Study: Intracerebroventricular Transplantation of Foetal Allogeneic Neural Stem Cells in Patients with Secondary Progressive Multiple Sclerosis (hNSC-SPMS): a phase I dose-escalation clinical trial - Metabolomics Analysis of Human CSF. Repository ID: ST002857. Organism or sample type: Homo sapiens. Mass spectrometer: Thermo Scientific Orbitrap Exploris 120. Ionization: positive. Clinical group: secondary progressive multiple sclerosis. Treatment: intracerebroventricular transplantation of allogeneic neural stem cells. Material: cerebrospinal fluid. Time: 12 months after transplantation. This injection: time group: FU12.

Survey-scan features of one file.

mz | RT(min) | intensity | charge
549.0727 | 2.79 | 7.5e4 | -
812.6166 | 2.79 | 4.6e4 | 1
808.5832 | 2.79 | 4.2e4 | 1
879.1659 | 2.79 | 3.9e4 | 1
619.4396 | 2.80 | 3.3e5 | 1
540.8898 | 2.80 | 2.9e5 | -
284.9103 | 2.80 | 8.6e4 | -
834.5989 | 2.80 | 6.5e4 | -
132.0033 | 2.80 | 4.3e4 | -
378.9005 | 2.80 | 3.9e4 | -
566.8889 | 2.80 | 7.1e5 | -
114.0735 | 2.80 | 6.9e5 | 1
135.0030 | 2.80 | 6.8e5 | -
401.0755 | 2.80 | 6.1e5 | 1
429.0888 | 2.80 | 5.6e5 | 1
446.1196 | 2.80 | 5.5e5 | -
391.0912 | 2.80 | 4.9e5 | 1
415.0369 | 2.80 | 4.7e5 | 1
270.9777 | 2.80 | 4.4e5 | -
447.1164 | 2.80 | 3.8e5 | -
473.1151 | 2.80 | 3.8e5 | 1
467.1240 | 2.80 | 3.3e5 | 1
420.8851 | 2.80 | 2.6e5 | -
218.9197 | 2.80 | 2.6e5 | -
352.8975 | 2.80 | 2.6e5 | -
447.0997 | 2.80 | 2.4e5 | 1
553.1004 | 2.80 | 1.9e5 | 1
73.0465 | 2.80 | 1.7e5 | -
171.9430 | 2.80 | 1.6e5 | -
488.8726 | 2.80 | 1.6e5 | -
242.9255 | 2.80 | 1.2e5 | -
474.9400 | 2.80 | 1.1e5 | -
406.9525 | 2.80 | 1.1e5 | -
382.0446 | 2.80 | 9.8e4 | 1
535.1708 | 2.80 | 9.4e4 | 1
374.3031 | 2.80 | 9.2e4 | -
354.8948 | 2.80 | 9.0e4 | -
810.5993 | 2.80 | 8.6e4 | -
503.1622 | 2.80 | 7.9e4 | -
925.1727 | 2.80 | 7.7e4 | 1
414.1069 | 2.80 | 7.7e4 | -
162.9070 | 2.80 | 7.0e4 | -
120.9874 | 2.80 | 6.6e4 | -
338.9652 | 2.80 | 6.4e4 | -
82.9450 | 2.80 | 6.3e4 | -
256.9621 | 2.80 | 6.1e4 | -
132.9873 | 2.80 | 6.1e4 | -
173.9412 | 2.80 | 6.0e4 | -
243.9417 | 2.80 | 6.0e4 | -
147.0642 | 2.80 | 5.4e4 | -
373.0807 | 2.80 | 5.3e4 | -
493.2025 | 2.80 | 5.0e4 | -
326.8766 | 2.80 | 4.9e4 | -
504.1579 | 2.80 | 4.9e4 | -
542.9278 | 2.80 | 4.7e4 | -
635.8801 | 2.80 | 4.7e4 | -
477.1462 | 2.80 | 4.2e4 | -
149.0185 | 2.80 | 4.2e4 | -
107.9670 | 2.80 | 4.1e4 | -
575.4133 | 2.81 | 5.9e5 | 1
80.9479 | 2.81 | 1.7e5 | -
359.0284 | 2.81 | 1.6e5 | 1
326.9665 | 2.81 | 6.2e4 | -
300.0552 | 2.81 | 4.9e4 | 2
286.9072 | 2.81 | 4.3e4 | -
140.0683 | 2.81 | 2.6e5 | -
717.0789 | 2.81 | 7.7e4 | -
383.2042 | 2.81 | 7.1e4 | -
136.0482 | 2.81 | 6.8e4 | -
304.3000 | 2.81 | 6.6e4 | -
813.6848 | 2.81 | 4.2e4 | -
763.0838 | 2.82 | 2.4e5 | 1
312.3261 | 2.82 | 1.8e5 | 1
818.1927 | 2.82 | 1.4e5 | 1
711.1281 | 2.82 | 1.3e5 | 1
707.4925 | 2.82 | 4.2e4 | -
482.4054 | 2.82 | 3.6e5 | 1
526.4316 | 2.82 | 2.5e5 | 1
635.1300 | 2.82 | 2.0e5 | -
703.2142 | 2.82 | 1.8e5 | -
505.0870 | 2.82 | 1.8e5 | 1
427.2205 | 2.82 | 6.7e4 | -
709.1483 | 2.82 | 4.2e4 | -
713.1074 | 2.83 | 1.1e5 | 1
553.3904 | 2.83 | 7.7e4 | -
451.3396 | 2.83 | 6.1e4 | -
522.3153 | 2.83 | 4.4e4 | -
360.3239 | 2.83 | 3.5e5 | 1
697.6585 | 2.83 | 8.9e4 | 1
82.0481 | 2.83 | 5.2e4 | -
254.6454 | 2.83 | 4.5e4 | -
128.9044 | 2.83 | 4.4e4 | -
675.6765 | 2.84 | 3.2e5 | 1
425.2875 | 2.84 | 6.4e5 | 1
785.1466 | 2.84 | 4.5e5 | 1
321.3152 | 2.84 | 2.5e5 | -
239.2369 | 2.84 | 1.7e5 | -
353.2663 | 2.84 | 1.4e5 | 1
234.1320 | 2.84 | 1.1e5 | -
223.9885 | 2.84 | 4.2e4 | -
